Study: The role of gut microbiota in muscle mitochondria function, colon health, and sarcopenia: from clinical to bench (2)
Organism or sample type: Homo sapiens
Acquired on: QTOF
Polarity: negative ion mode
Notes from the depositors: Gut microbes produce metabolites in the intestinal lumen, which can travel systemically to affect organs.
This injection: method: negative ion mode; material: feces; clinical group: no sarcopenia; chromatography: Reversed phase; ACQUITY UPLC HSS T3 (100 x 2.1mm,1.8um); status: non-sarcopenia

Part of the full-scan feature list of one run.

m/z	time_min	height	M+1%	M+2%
269.212	9.08	6.7e2	-	-
255.196	9.12	5.6e2	-	-
345.243	9.13	4.0e2	-	-
114.990	9.14	2.8e2	-	-
114.948	9.17	3.3e2	-	-
249.963	9.17	2.7e2	-	-
255.821	9.17	2.3e2	-	-
243.790	9.18	3.5e2	-	-
500.912	9.19	3.2e2	-	-
201.802	9.20	3.1e2	-	-
333.219	9.25	6.8e2	-	-
138.019	9.25	2.9e2	-	-
379.246	9.26	4.0e2	-	-
160.936	9.28	3.1e2	-	-
462.297	9.31	5.8e2	-	-
247.892	9.33	2.7e2	-	-
199.902	9.33	3.5e2	-	-
626.274	9.34	8.0e2	-	-
154.943	9.34	3.1e2	-	-
544.316	9.35	5.9e2	-	-
494.324	9.35	3.9e2	-	-
269.211	9.38	4.1e2	-	-
101.925	9.39	3.4e2	-	-
82.954	9.42	3.1e2	-	-
249.962	9.44	3.2e2	-	-
241.792	9.44	2.9e2	-	-
612.893	9.48	2.9e2	-	-
143.991	9.49	3.2e2	-	-
82.954	9.51	3.3e2	-	-
160.936	9.52	3.0e2	-	-
194.989	9.53	3.5e2	-	-
138.019	9.53	2.8e2	-	-
295.227	9.53	5.1e2	-	-
500.912	9.54	3.5e2	-	-
249.963	9.58	3.0e2	-	-
295.227	9.62	4.0e2	-	-
201.906	9.65	8.2e2	-	-
537.322	9.69	8.5e2	-	-
236.816	9.70	3.4e2	-	-
281.247	9.71	8.9e2	-	-
249.963	9.72	3.3e2	-	-
380.318	9.73	3.8e2	-	-
379.314	9.73	8.8e2	-	-
439.335	9.73	3.6e2	-	-
786.839	9.75	2.5e2	-	-
455.240	9.78	3.2e2	-	-
143.991	9.80	2.2e2	-	-
138.019	9.81	3.0e2	-	-
381.261	9.84	9.4e2	-	-
357.215	9.84	4.3e2	-	-
786.838	9.84	2.4e2	-	-
384.236	9.85	9.0e2	-	-
435.233	9.85	3.9e2	-	-
82.954	9.88	2.8e2	-	-
235.820	9.88	2.8e2	-	-
225.185	9.89	5.1e2	-	-
119.947	9.89	2.8e2	-	-
768.861	9.90	4.2e2	-	-
256.845	9.92	3.9e2	-	-
983.989	9.94	3.8e2	-	-
217.854	9.94	2.4e2	-	-
213.186	9.96	9.6e2	-	-
640.289	9.97	3.6e2	-	-
786.838	9.97	3.3e2	-	-
585.349	9.97	4.6e2	-	-
59.015	9.97	4.1e2	-	-
582.375	9.97	3.8e2	-	-
160.936	9.98	2.7e2	-	-
612.893	10.01	3.2e2	-	-
245.895	10.02	4.2e2	-	-
227.201	10.04	7.4e2	-	-
217.854	10.04	3.4e2	-	-
236.816	10.05	3.8e2	-	-
249.962	10.07	2.7e2	-	-
297.152	10.07	4.7e2	-	-
155.865	10.11	9.4e2	-	-
255.790	10.13	6.4e2	-	-
557.455	10.20	5.1e2	-	-
249.962	10.21	3.7e2	-	-
174.967	10.25	3.7e2	-	-
155.865	10.26	5.4e2	-	-
253.793	10.27	6.6e2	-	-
241.216	10.27	4.4e2	-	-
255.791	10.27	5.4e2	-	-
983.989	10.27	3.5e2	-	-
248.905	10.36	4.0e2	-	-
389.245	10.39	2.9e2	-	-
413.291	10.40	3.6e2	-	-
103.977	10.41	7.6e2	-	-
197.962	10.42	5.8e2	-	-
248.903	10.42	4.6e2	-	-
786.838	10.43	3.1e2	-	-
114.989	10.44	3.7e2	-	-
243.899	10.45	3.5e2	-	-
277.217	10.49	4.5e2	-	-
101.925	10.51	4.4e2	-	-
235.820	10.53	5.0e2	-	-
212.910	10.55	6.0e2	-	-
156.944	10.56	4.5e2	-	-
284.267	10.56	4.8e2	-	-
786.839	10.57	3.5e2	-	-
160.938	10.58	4.1e2	-	-
113.926	10.58	4.0e2	-	-
199.850	10.61	5.8e2	-	-
155.865	10.61	4.0e2	-	-
159.919	10.61	3.3e2	-	-
97.931	10.61	5.7e2	-	-
227.202	10.62	4.1e2	-	-
786.840	10.64	2.9e2	-	-
154.943	10.69	4.8e2	-	-
248.905	10.70	4.0e2	-	-
174.967	10.73	3.2e2	-	-
327.231	10.75	4.0e2	-	-
599.365	10.76	8.8e2	-	-
620.451	10.76	2.3e2	-	-
654.306	10.79	3.0e2	-	-
114.990	10.81	2.9e2	-	-
612.893	10.82	3.9e2	-	-
311.168	10.83	9.5e2	-	-
162.913	10.84	6.3e2	-	-
620.451	10.86	2.6e2	-	-
236.816	10.89	6.6e2	-	-
253.794	10.89	3.7e2	-	-
153.868	10.89	2.9e2	-	-
174.967	10.92	2.9e2	-	-
786.839	10.98	2.9e2	-	-
113.926	10.99	4.0e2	-	-
114.990	11.01	3.2e2	-	-
190.944	11.02	2.9e2	-	-
197.808	11.03	3.1e2	-	-
389.289	11.04	3.5e2	-	-
160.938	11.04	3.2e2	-	-
365.245	11.05	9.6e2	-	-
156.944	11.05	5.3e2	-	-
138.890	11.05	4.1e2	-	-
279.233	11.05	3.8e2	-	-
84.938	11.05	3.4e2	-	-
620.450	11.05	3.6e2	-	-
258.863	11.07	4.0e2	-	-
174.967	11.08	3.9e2	-	-
159.919	11.09	3.6e2	-	-
786.838	11.11	2.9e2	-	-
529.866	11.14	5.8e2	-	-
983.989	11.14	4.2e2	-	-
174.967	11.18	3.6e2	-	-
650.865	11.20	6.1e2	-	-
114.990	11.25	3.3e2	-	-
253.793	11.25	5.3e2	-	-
153.868	11.27	3.5e2	-	-
255.791	11.29	3.6e2	-	-
786.838	11.30	2.9e2	-	-
110.984	11.32	9.1e2	-	-
465.302	11.35	7.5e2	-	-
249.963	11.38	4.8e2	-	-
628.870	11.40	2.7e2	-	-
216.853	11.41	3.4e2	-	-
79.958	11.41	2.9e2	-	-
339.199	11.45	6.3e2	-	-
770.861	11.45	4.7e2	-	-
174.967	11.51	4.1e2	-	-
204.970	11.53	7.1e2	-	-
612.893	11.54	4.3e2	-	-
258.863	11.55	3.2e2	-	-
255.232	11.56	1.0e3	-	-
156.944	11.56	3.8e2	-	-
160.938	11.56	3.3e2	-	-
469.912	11.59	2.9e2	-	-
190.944	11.59	3.0e2	-	-
499.915	11.60	5.8e2	-	-
114.989	11.62	3.8e2	-	-
634.888	11.63	6.1e2	-	-
786.839	11.65	3.1e2	-	-
520.908	11.68	9.0e2	-	-
364.938	11.68	7.3e2	-	-
284.931	11.71	7.4e2	-	-
469.912	11.73	2.6e2	-	-
628.871	11.73	2.4e2	-	-
363.941	11.76	8.7e2	-	-
197.962	11.79	4.3e2	-	-
500.912	11.80	4.4e2	-	-
1036.991	11.86	7.6e2	-	-
114.989	11.88	4.2e2	-	-
628.870	11.94	2.3e2	-	-
268.953	11.95	9.1e2	-	-
226.977	11.95	8.9e2	-	-
234.819	11.95	2.6e2	-	-
158.910	11.96	5.0e2	-	-
60.988	12.01	5.6e2	-	-
514.891	12.02	1.0e3	-	-
114.989	12.03	3.1e2	-	-
137.892	12.03	3.1e2	-	-
197.962	12.07	1.1e3	-	-
156.944	12.07	1.0e3	-	-
243.916	12.07	5.1e2	-	-
84.939	12.07	4.3e2	-	-
103.977	12.08	9.6e2	-	-
97.931	12.08	8.5e2	-	-
485.280	12.08	6.9e2	-	-
79.958	12.08	5.3e2	-	-
198.931	12.08	6.4e2	-	-
138.019	12.09	7.3e2	-	-
509.286	12.09	5.4e2	-	-
358.994	12.09	4.2e2	-	-
210.999	12.09	2.9e2	-	-
493.292	12.10	5.2e2	-	-
281.247	12.10	4.6e2	-	-
365.030	12.12	9.2e2	-	-
201.957	12.13	1.1e3	-	-
254.997	12.13	5.8e2	-	-
538.995	12.13	4.6e2	-	-
599.005	12.14	1.0e3	-	-
346.010	12.14	9.0e2	-	-
334.974	12.15	6.8e2	-	-
756.993	12.15	6.2e2	-	-
412.985	12.15	4.3e2	-	-
696.981	12.15	4.2e2	-	-
694.960	12.16	6.2e2	-	-
930.958	12.16	5.1e2	-	-
982.899	12.16	4.7e2	-	-
832.979	12.16	4.5e2	-	-
618.974	12.16	4.1e2	-	-
848.956	12.17	1.0e3	-	-
174.992	12.17	8.5e2	-	-
710.937	12.17	8.2e2	-	-
866.928	12.17	6.2e2	-	-
554.944	12.17	5.8e2	-	-
350.947	12.17	4.6e2	-	-
728.909	12.17	3.6e2	-	-
712.933	12.17	3.3e2	-	-
632.955	12.18	1.0e3	-	-
156.982	12.18	9.3e2	-	-
474.967	12.18	8.7e2	-	-
790.943	12.18	8.1e2	-	-
568.925	12.18	6.0e2	-	-
792.940	12.18	5.7e2	-	-
396.958	12.18	5.2e2	-	-
634.951	12.18	5.0e2	-	-
570.920	12.18	4.9e2	-	-
190.983	12.18	4.3e2	-	-
202.987	12.18	3.7e2	-	-
177.958	12.18	3.3e2	-	-
492.961	12.18	3.1e2	-	-
270.974	12.18	9.5e2	-	-
414.929	12.18	9.5e2	-	-
212.927	12.18	9.2e2	-	-
370.918	12.18	7.5e2	-	-
428.962	12.18	5.9e2	-	-
388.888	12.18	5.5e2	-	-
129.023	12.18	5.2e2	-	-
476.963	12.18	5.0e2	-	-
652.923	12.18	4.9e2	-	-
415.906	12.18	4.2e2	-	-
770.862	12.18	2.9e2	-	-
586.897	12.18	2.9e2	-	-
368.923	12.19	1.0e3	-	-
377.966	12.19	8.3e2	-	-
238.969	12.19	8.0e2	-	-
131.973	12.19	6.6e2	-	-
316.978	12.19	5.1e2	-	-
372.917	12.19	3.6e2	-	-
510.906	12.19	3.5e2	-	-
175.962	12.20	8.1e2	-	-
176.985	12.20	7.8e2	-	-
386.892	12.20	6.1e2	-	-
352.941	12.20	3.9e2	-	-
413.911	12.21	5.5e2	-	-
151.061	12.21	3.7e2	-	-
263.035	12.21	3.5e2	-	-
231.978	12.22	5.6e2	-	-
221.024	12.22	4.1e2	-	-
395.273	12.22	3.7e2	-	-
379.961	12.23	8.8e2	-	-
204.000	12.23	9.1e2	-	-
372.885	12.23	5.1e2	-	-
381.957	12.23	5.1e2	-	-
361.988	12.24	7.1e2	-	-
212.902	12.24	5.5e2	-	-
370.890	12.24	4.4e2	-	-
151.918	12.24	3.7e2	-	-
634.888	12.24	3.5e2	-	-
346.011	12.25	3.7e2	-	-
188.882	12.27	5.3e2	-	-
239.946	12.27	3.8e2	-	-
190.978	12.27	3.7e2	-	-
178.979	12.27	2.3e2	-	-
103.977	12.28	6.1e2	-	-
213.905	12.28	5.7e2	-	-
981.015	12.28	4.9e2	-	-
215.901	12.28	4.8e2	-	-
274.917	12.28	6.5e2	-	-
101.002	12.28	3.7e2	-	-
352.917	12.29	9.1e2	-	-
214.896	12.29	5.9e2	-	-
186.886	12.29	5.4e2	-	-
129.870	12.29	4.5e2	-	-
240.924	12.30	8.5e2	-	-
127.874	12.30	5.8e2	-	-
178.951	12.30	4.1e2	-	-
276.930	12.31	6.9e2	-	-
206.974	12.31	5.2e2	-	-
150.938	12.31	5.0e2	-	-
159.940	12.31	3.3e2	-	-
148.968	12.33	5.3e2	-	-
160.936	12.33	3.6e2	-	-
189.861	12.33	1.0e3	-	-
191.858	12.33	9.3e2	-	-
216.880	12.33	8.2e2	-	-
177.913	12.33	6.8e2	-	-
218.876	12.33	5.6e2	-	-
141.937	12.33	4.7e2	-	-
170.833	12.33	4.4e2	-	-
243.899	12.34	9.7e2	-	-
172.830	12.34	3.1e2	-	-
134.867	12.35	6.1e2	-	-
188.856	12.35	5.9e2	-	-
147.861	12.35	4.8e2	-	-
245.895	12.35	4.4e2	-	-
168.834	12.35	3.9e2	-	-
168.913	12.36	1.0e3	-	-
182.929	12.36	4.9e2	-	-
201.834	12.36	3.7e2	-	-
166.835	12.37	9.5e2	-	-
955.968	12.37	9.0e2	-	-
92.929	12.37	6.4e2	-	-
94.981	12.37	5.6e2	-	-
146.866	12.37	5.2e2	-	-
250.873	12.37	4.2e2	-	-
270.809	12.37	2.5e2	-	-
171.889	12.38	9.7e2	-	-
172.882	12.38	6.8e2	-	-
170.910	12.38	6.4e2	-	-
173.886	12.38	6.4e2	-	-
144.869	12.38	5.5e2	-	-
196.810	12.38	4.4e2	-	-
94.926	12.38	4.0e2	-	-
208.825	12.38	3.7e2	-	-
192.850	12.38	3.0e2	-	-
161.843	12.38	2.8e2	-	-
97.932	12.38	8.1e2	-	-
158.847	12.38	7.2e2	-	-
198.808	12.38	5.1e2	-	-
253.846	12.39	4.5e2	-	-
256.845	12.39	3.3e2	-	-
279.767	12.39	3.3e2	-	-
243.790	12.40	5.2e2	-	-
217.868	12.40	4.7e2	-	-
277.770	12.40	3.5e2	-	-
241.793	12.41	8.7e2	-	-
216.854	12.41	8.4e2	-	-
197.930	12.41	4.4e2	-	-
280.866	12.41	3.8e2	-	-
202.941	12.41	3.5e2	-	-
163.840	12.41	3.0e2	-	-
115.921	12.42	4.9e2	-	-
148.968	12.42	4.2e2	-	-
218.872	12.42	3.6e2	-	-
277.892	12.42	3.0e2	-	-
161.915	12.43	4.6e2	-	-
201.905	12.43	4.2e2	-	-
983.990	12.43	4.1e2	-	-
294.853	12.43	4.1e2	-	-
257.924	12.43	3.5e2	-	-
110.984	12.44	2.3e2	-	-
201.834	12.45	4.4e2	-	-
157.863	12.45	4.1e2	-	-
223.843	12.45	4.1e2	-	-
179.910	12.45	3.9e2	-	-
177.913	12.46	7.2e2	-	-
141.017	12.46	5.3e2	-	-
150.938	12.46	3.2e2	-	-
134.867	12.47	5.1e2	-	-
119.947	12.48	4.8e2	-	-
259.816	12.49	8.2e2	-	-
210.900	12.49	3.3e2	-	-
141.937	12.49	3.1e2	-	-
161.843	12.53	3.6e2	-	-
223.848	12.57	8.2e2	-	-
177.845	12.57	8.0e2	-	-
200.905	12.58	3.8e2	-	-
132.868	12.58	3.2e2	-	-
295.737	12.58	3.2e2	-	-
101.925	12.58	2.9e2	-	-
198.907	12.59	1.0e3	-	-
179.841	12.59	7.6e2	-	-
201.890	12.60	3.6e2	-	-
92.929	12.61	3.3e2	-	-
297.732	12.61	2.7e2	-	-
125.874	12.62	8.3e2	-	-
181.838	12.62	3.1e2	-	-
122.894	12.64	6.4e2	-	-
196.811	12.65	3.7e2	-	-
200.945	12.66	3.3e2	-	-
1036.991	12.67	2.8e2	-	-
181.937	12.67	3.6e2	-	-
196.885	12.68	7.1e2	-	-
143.915	12.68	3.5e2	-	-
195.877	12.69	3.2e2	-	-
257.924	12.70	5.4e2	-	-
472.770	12.70	4.0e2	-	-
390.772	12.70	3.9e2	-	-
